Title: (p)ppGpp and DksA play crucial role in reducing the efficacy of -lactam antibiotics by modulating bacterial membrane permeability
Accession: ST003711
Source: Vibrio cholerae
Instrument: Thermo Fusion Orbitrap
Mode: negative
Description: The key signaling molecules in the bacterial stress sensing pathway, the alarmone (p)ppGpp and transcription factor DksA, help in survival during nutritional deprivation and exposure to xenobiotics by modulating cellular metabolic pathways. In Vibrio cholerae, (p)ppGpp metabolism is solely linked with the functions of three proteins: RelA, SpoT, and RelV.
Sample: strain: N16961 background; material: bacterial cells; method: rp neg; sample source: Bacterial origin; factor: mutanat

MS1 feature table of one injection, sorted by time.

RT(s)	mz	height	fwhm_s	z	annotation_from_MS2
42	195.8112	4.6e6	11	-
42	199.8050	2.9e6	11	1
42	80.9747	2.8e6	9	1
42	128.0352	1.5e6	5	1
42	96.9694	1.2e6	9	-	H2O4P-
42	204.0045	1.2e6	5	-
42	259.0226	1.0e6	7	1
42	244.0230	7.7e5	5	-	C5H11NO8P-
42	134.8945	7.4e5	7	-
42	102.0559	7.0e5	5	-
42	171.0064	6.6e5	7	1
42	266.0049	6.1e5	5	-
42	215.0329	5.6e5	5	-
42	245.0434	4.8e5	7	-	C6H14O8P-
42	132.9462	4.6e5	7	-
42	206.0016	4.2e5	5	-
42	229.0120	3.5e5	7	-
42	160.8420	2.6e5	21	-
42	193.8157	2.5e5	11	-
42	162.8390	2.4e5	19	1
42	194.9467	2.1e5	5	-
42	168.9907	2.1e5	7	-
42	217.0299	2.0e5	5	-
42	214.0487	1.6e5	7	-
42	134.9432	1.5e5	7	-
42	78.9589	1.3e5	9	-
42	198.8084	1.2e5	9	-
42	176.9360	1.2e5	5	-
42	196.8115	9.6e4	9	-
42	257.8113	9.0e4	7	-
42	318.0598	8.7e4	5	-
42	259.8084	8.7e4	7	-
42	168.0278	7.9e4	5	-
42	219.9785	7.7e4	5	-
42	356.9996	7.6e4	5	-
42	147.0428	6.2e4	5	-
42	203.7991	4.9e4	9	-
42	261.8055	3.6e4	5	-
42	214.0334	3.5e4	7	-
42	142.9750	3.4e4	21	-
44	237.0618	3.5e5	7	-
44	300.0492	1.9e5	7	1
44	270.9109	1.4e5	7	-
44	306.8877	9.4e4	7	-
44	272.9081	8.3e4	7	-
44	126.9049	8.1e4	7	-
44	184.9857	7.8e4	18	-
44	203.0822	4.8e4	12	-
44	162.8422	4.7e4	11	-
44	221.8345	4.0e4	7	-
46	565.0481	1.9e5	14	1	Uridine diphosphate glucose, C15H24N2O17P2 [M-H]-
46	213.0171	1.5e5	7	-	C5H10O7P-
46	402.0112	5.1e4	7	-
46	179.0561	3.4e4	7	-
47	377.0859	1.3e6	7	1
47	233.0781	6.7e5	7	-
47	606.0747	6.7e5	11	1
47	177.0404	1.0e5	5	-
47	439.0861	8.9e4	7	-
47	256.0596	8.7e4	7	-
47	255.0601	4.4e4	7	-
49	558.0646	1.5e6	9	1	C15H22N5O14P2-
49	323.0288	1.3e6	7	1
49	387.1147	1.0e6	7	1
49	322.0448	6.8e5	5	1
49	205.8397	3.9e5	18	1
49	341.1091	2.5e5	7	1
49	426.0225	1.9e5	14	-
49	549.1676	1.5e5	5	-
49	209.8338	1.3e5	18	-
49	225.8974	1.2e5	28	-
49	105.0192	1.1e5	7	-
49	460.2052	1.1e5	5	1
49	404.1049	8.6e4	7	-
49	711.2207	8.1e4	5	1
49	201.0881	6.2e4	5	-
49	580.0468	6.1e4	12	1
49	687.1076	5.5e4	5	1
49	161.8498	5.5e4	14	-
49	163.8469	5.2e4	19	-
49	187.1089	5.1e4	5	-
49	110.9578	4.5e4	7	-
49	304.1152	4.3e4	5	-
49	482.1023	4.3e4	5	-
49	455.1021	3.6e4	5	-
49	217.0831	3.4e4	7	-
49	445.0734	3.4e4	7	-
49	135.9019	3.3e4	28	-
51	116.9284	6.1e5	182	-
51	87.0086	1.9e5	14	-
51	215.8685	1.1e5	25	-
51	247.0937	7.5e4	7	-
51	117.9285	6.8e4	23	-
51	217.8656	6.0e4	27	-
51	125.8731	5.1e4	16	-
51	222.8299	3.9e4	19	-
51	115.9206	3.8e4	25	-
51	227.8945	3.3e4	27	-
53	220.8143	1.9e5	7	-
53	218.8172	1.8e5	7	-
53	275.0887	9.2e4	19	1	C10H15N2O7-
53	102.9567	7.3e4	27	-
53	155.0097	6.0e4	16	-
53	222.8114	5.7e4	7	-
53	119.9468	3.9e4	19	-
53	228.8461	3.5e4	9	-
54	133.0141	2.8e6	11	1	C4H5O5-
54	255.8222	3.0e5	16	-
54	338.9889	2.6e5	50	1	C6H13O12P2-
54	115.0035	2.4e5	11	1
54	259.8163	1.0e5	16	-
54	257.8792	8.7e4	11	-
54	221.9026	8.3e4	12	1
54	190.9729	7.2e4	9	-
54	219.8455	6.2e4	27	-
54	259.8763	5.9e4	9	-
54	197.9024	4.2e4	30	-
54	224.8270	3.5e4	19	-
54	278.8286	3.4e4	9	-
56	257.8193	3.1e5	16	-
56	96.9599	1.1e5	23	-
56	289.0179	5.1e4	9	-
56	217.9919	4.9e4	12	-
56	221.8425	4.4e4	25	-
58	231.9317	1.6e5	27	1
58	191.0197	6.1e4	14	1
58	201.0017	4.9e4	12	-
58	187.9417	4.2e4	23	-
58	232.9394	4.1e4	12	-
62	460.2052	5.9e4	9	-
63	112.9854	1.8e6	9	1
63	245.1144	9.3e4	9	1	C10H17N2O5-
63	189.8580	6.4e4	23	-
63	192.9288	5.5e4	16	-
63	68.9956	3.4e4	7	-
65	145.0141	6.1e5	14	1
65	101.0242	2.2e5	16	1
65	187.8610	9.5e4	21	-
65	166.9961	4.2e4	12	-
65	482.1023	3.3e4	7	-
67	146.9232	4.7e4	42	-
69	146.9385	6.8e4	290	-
69	134.0471	4.3e4	67	-
70	347.0400	1.0e5	21	1	Inosine-5'-monophosphate, C10H13N4O8P [M-H]-
72	150.0420	1.1e6	7	1
72	362.0509	3.5e5	23	1
72	218.0296	1.0e5	7	1
72	115.9205	4.4e4	48	-
72	444.9729	3.8e4	14	-
72	286.0172	3.8e4	7	-
74	346.0560	2.2e6	14	1
74	111.0198	6.7e5	9	1
74	414.0435	1.2e5	16	1	C11H14N5NaO9P-
74	267.0723	9.7e4	9	1	C9H15O9-
74	347.0531	4.2e4	14	-
74	221.0667	4.0e4	11	-
74	161.0454	3.3e4	11	-
76	89.0242	1.3e6	9	1
76	157.0117	1.7e5	7	-
76	174.0407	1.3e5	16	-
76	247.0937	9.9e4	14	1	Glu-Thr, C9H16N2O6 [M-H]-
76	215.0674	9.8e4	14	1
76	233.9469	9.4e4	7	-
76	174.0019	6.5e4	9	-
76	93.0077	4.5e4	64	-
76	213.8892	4.3e4	9	-
79	306.0767	5.8e4	12	1
79	192.9288	5.8e4	16	-
83	207.9312	2.8e5	195	-
83	190.0122	1.3e5	9	-	C7H5NNaO4-
83	678.0959	5.6e4	18	1
83	214.8800	5.5e4	122	-
83	132.8677	3.8e4	30	-
85	122.0246	5.6e5	9	1
85	147.0298	3.7e5	9	1
85	190.9284	9.7e4	413	-
85	207.0023	8.4e4	9	1
85	129.0192	8.1e4	11	-
92	289.9369	1.5e5	14	1
93	191.0197	1.2e6	14	1	Citric acid, C6H8O7 [M-H]-
93	167.0210	9.6e4	11	1
93	111.0086	6.6e4	14	-
93	245.8949	4.2e4	23	-
95	267.0723	7.8e4	11	-	C9H15O9-
95	259.0073	3.5e4	14	-
97	243.8995	1.1e5	19	-
97	260.1617	4.6e4	14	-
99	205.8397	5.8e4	51	-
99	207.8368	5.5e4	51	-
99	146.9232	4.6e4	21	-
100	215.8685	7.6e4	48	-
100	217.8656	5.1e4	48	-
100	265.8511	4.0e4	51	-
102	256.9553	4.8e4	51	-
104	135.0311	1.1e6	9	1	C5H3N4O-
104	128.0351	3.5e5	12	1
104	203.0187	5.4e4	9	-
106	235.9262	5.5e5	227	-
106	239.9031	8.0e4	198	-
108	145.9307	1.8e5	205	1
